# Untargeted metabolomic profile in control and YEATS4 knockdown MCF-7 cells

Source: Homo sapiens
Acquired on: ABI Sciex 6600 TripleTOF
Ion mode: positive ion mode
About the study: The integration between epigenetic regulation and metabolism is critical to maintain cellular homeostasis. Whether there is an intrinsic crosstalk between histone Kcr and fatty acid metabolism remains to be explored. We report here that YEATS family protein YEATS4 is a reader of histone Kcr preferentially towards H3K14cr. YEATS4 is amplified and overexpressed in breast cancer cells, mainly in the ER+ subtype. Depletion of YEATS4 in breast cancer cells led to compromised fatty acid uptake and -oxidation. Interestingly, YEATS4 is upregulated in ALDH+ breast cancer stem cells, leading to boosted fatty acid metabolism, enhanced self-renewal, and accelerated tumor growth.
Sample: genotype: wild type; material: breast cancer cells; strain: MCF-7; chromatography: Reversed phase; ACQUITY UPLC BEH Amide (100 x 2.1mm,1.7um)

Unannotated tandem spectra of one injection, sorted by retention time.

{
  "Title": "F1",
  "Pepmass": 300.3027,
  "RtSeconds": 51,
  "peakList": [[282.2876, 1000], [264.2824, 395], [252.2810, 784], [93.0730, 316], [85.1028, 237], [81.0730, 316], [70.0667, 395], [57.0691, 237], [56.0524, 476], [55.0552, 237]]
}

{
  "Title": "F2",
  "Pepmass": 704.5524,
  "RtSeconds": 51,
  "peakList": [[704.5518, 496], [563.5287, 50], [451.0066, 50], [282.2947, 75], [184.0831, 1000], [132.0916, 50], [125.0001, 50]]
}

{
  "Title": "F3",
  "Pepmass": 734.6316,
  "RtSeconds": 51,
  "peakList": [[186.0830, 96], [185.0798, 252], [184.0793, 1000]]
}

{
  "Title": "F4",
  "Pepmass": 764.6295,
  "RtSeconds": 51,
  "peakList": [[734.5886, 134], [623.5294, 1000], [339.3010, 48], [185.0817, 38], [184.0793, 89]]
}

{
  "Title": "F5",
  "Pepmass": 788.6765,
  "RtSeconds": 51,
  "peakList": [[647.5208, 52], [623.5294, 155], [186.0849, 110], [185.0798, 231], [184.0793, 1000]]
}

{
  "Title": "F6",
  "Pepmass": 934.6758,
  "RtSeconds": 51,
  "peakList": [[916.5551, 500], [840.7140, 500], [800.6656, 1000], [780.5838, 500], [678.8828, 500], [259.2325, 500], [225.9161, 500], [218.0642, 250], [216.8250, 250], [184.0812, 750]]
}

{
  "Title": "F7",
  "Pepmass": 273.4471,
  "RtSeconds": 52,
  "peakList": [[256.2744, 667], [161.9969, 667], [103.9230, 667], [101.0915, 333], [89.0685, 333], [88.0778, 1000], [85.1080, 333], [75.8858, 333], [70.0666, 333], [50.9440, 333]]
}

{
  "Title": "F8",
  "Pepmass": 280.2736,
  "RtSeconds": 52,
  "peakList": [[202.0572, 116], [201.0536, 70], [150.0326, 1000], [149.0289, 931], [121.0332, 70], [101.0633, 46], [65.0383, 46], [58.0757, 46], [57.0702, 93], [42.0433, 46]]
}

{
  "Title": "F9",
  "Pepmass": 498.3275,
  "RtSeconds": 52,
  "peakList": [[376.2762, 1000], [184.0754, 121], [162.0559, 60], [150.0326, 121], [149.0255, 181], [144.9957, 60], [123.0577, 181], [115.0588, 60], [109.1241, 121], [68.0416, 60]]
}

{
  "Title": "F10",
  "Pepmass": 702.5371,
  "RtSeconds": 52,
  "peakList": [[702.5386, 627], [561.5120, 342], [547.4971, 171], [376.2871, 171], [184.0811, 1000], [158.9384, 86], [145.1904, 86], [108.9465, 86], [87.9104, 86], [86.0936, 86]]
}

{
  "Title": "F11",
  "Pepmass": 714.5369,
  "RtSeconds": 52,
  "peakList": [[702.5870, 106], [573.5109, 1000], [265.0917, 53], [248.0930, 53], [195.0414, 53], [184.0792, 401], [137.8482, 53], [88.1161, 53], [81.0742, 53], [55.8946, 53]]
}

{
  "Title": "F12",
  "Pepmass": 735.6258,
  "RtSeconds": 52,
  "peakList": [[573.5176, 107], [187.0908, 43], [186.0829, 165], [185.0778, 170], [184.0773, 1000], [86.0962, 64]]
}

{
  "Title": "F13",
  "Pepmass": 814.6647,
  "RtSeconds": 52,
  "peakList": [[797.4792, 110], [757.6047, 110], [735.5980, 565], [673.5250, 165], [507.9744, 110], [353.8441, 110], [186.0944, 110], [185.0835, 220], [184.0792, 1000], [123.9230, 55]]
}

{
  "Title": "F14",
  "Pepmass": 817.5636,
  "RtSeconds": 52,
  "peakList": [[814.6520, 996], [785.6490, 400], [741.6328, 400], [724.0487, 400], [184.0792, 1000], [145.0448, 200], [104.9125, 200], [101.0901, 200], [76.9694, 200], [42.9171, 200]]
}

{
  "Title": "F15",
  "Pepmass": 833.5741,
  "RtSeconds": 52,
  "peakList": [[817.6311, 44], [185.0816, 152], [184.0792, 1000], [125.0032, 44]]
}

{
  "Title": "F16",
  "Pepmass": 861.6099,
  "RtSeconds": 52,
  "peakList": [[833.6261, 1000], [269.8932, 31], [263.0432, 31], [262.0594, 31], [240.1532, 31], [239.9507, 31], [234.9719, 31], [207.7746, 31], [185.0835, 124], [184.0792, 618]]
}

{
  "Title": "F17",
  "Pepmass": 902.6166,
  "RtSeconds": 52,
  "peakList": [[885.6371, 278], [884.6461, 278], [861.6405, 1000], [847.6225, 556], [781.5654, 278], [752.8041, 278], [638.7211, 278], [185.0912, 278], [184.0792, 695], [132.0092, 139]]
}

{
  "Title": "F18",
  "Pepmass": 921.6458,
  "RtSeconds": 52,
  "peakList": [[288.9352, 500], [286.0947, 500], [281.8886, 500], [250.1959, 500], [198.2062, 500], [184.0792, 1000], [181.1243, 500], [143.1435, 500], [113.0806, 500], [43.9983, 500]]
}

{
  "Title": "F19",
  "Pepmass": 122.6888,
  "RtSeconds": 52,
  "peakList": [[80.0525, 1000], [78.0371, 349], [53.0405, 91]]
}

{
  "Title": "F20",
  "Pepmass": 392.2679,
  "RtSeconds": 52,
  "peakList": [[123.0593, 272], [80.0525, 1000], [78.0359, 443], [53.0405, 47]]
}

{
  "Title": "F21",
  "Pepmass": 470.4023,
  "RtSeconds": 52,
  "peakList": [[417.3511, 712], [399.3302, 712], [381.3309, 1000], [363.3180, 356], [150.0240, 178], [149.8501, 356], [147.1170, 178], [122.0247, 178], [96.0618, 178], [67.9037, 178]]
}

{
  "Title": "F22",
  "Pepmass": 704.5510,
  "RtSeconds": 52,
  "peakList": [[563.5252, 33], [399.3330, 33], [381.3309, 33], [184.0792, 1000], [86.0923, 33]]
}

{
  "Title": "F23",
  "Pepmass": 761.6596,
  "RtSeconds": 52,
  "peakList": [[185.0816, 163], [184.0792, 1000]]
}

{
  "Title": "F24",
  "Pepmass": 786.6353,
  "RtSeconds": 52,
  "peakList": [[786.6301, 1000], [782.6030, 124], [184.0792, 487]]
}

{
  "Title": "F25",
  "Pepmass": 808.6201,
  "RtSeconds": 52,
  "peakList": [[808.6144, 1000], [786.6262, 290], [184.0792, 466]]
}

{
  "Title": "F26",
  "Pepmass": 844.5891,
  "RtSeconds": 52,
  "peakList": [[808.6064, 1000], [184.0754, 222]]
}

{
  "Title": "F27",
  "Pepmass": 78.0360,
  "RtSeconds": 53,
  "peakList": [[78.0397, 1000], [63.6619, 1000], [57.8276, 1000], [52.0169, 1000], [49.6642, 1000], [45.3897, 1000], [44.0561, 857], [43.0203, 1000], [42.0269, 1000], [41.0217, 857]]
}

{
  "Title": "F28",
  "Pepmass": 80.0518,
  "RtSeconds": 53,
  "peakList": [[80.0501, 898], [78.0434, 87], [59.9445, 87], [53.0406, 1000], [51.0223, 87], [48.0036, 75], [47.0599, 75], [43.9722, 75], [42.9770, 75], [42.0087, 75]]
}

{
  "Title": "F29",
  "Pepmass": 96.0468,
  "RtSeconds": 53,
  "peakList": [[96.0467, 1000], [80.0513, 250], [79.0261, 250], [78.0385, 500], [55.0344, 250], [52.0169, 250], [44.0711, 214], [42.9531, 214], [41.9632, 214], [41.0397, 250]]
}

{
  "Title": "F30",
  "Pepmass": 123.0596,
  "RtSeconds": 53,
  "peakList": [[123.0595, 156], [80.0526, 1000], [78.0360, 415], [53.0406, 125]]
}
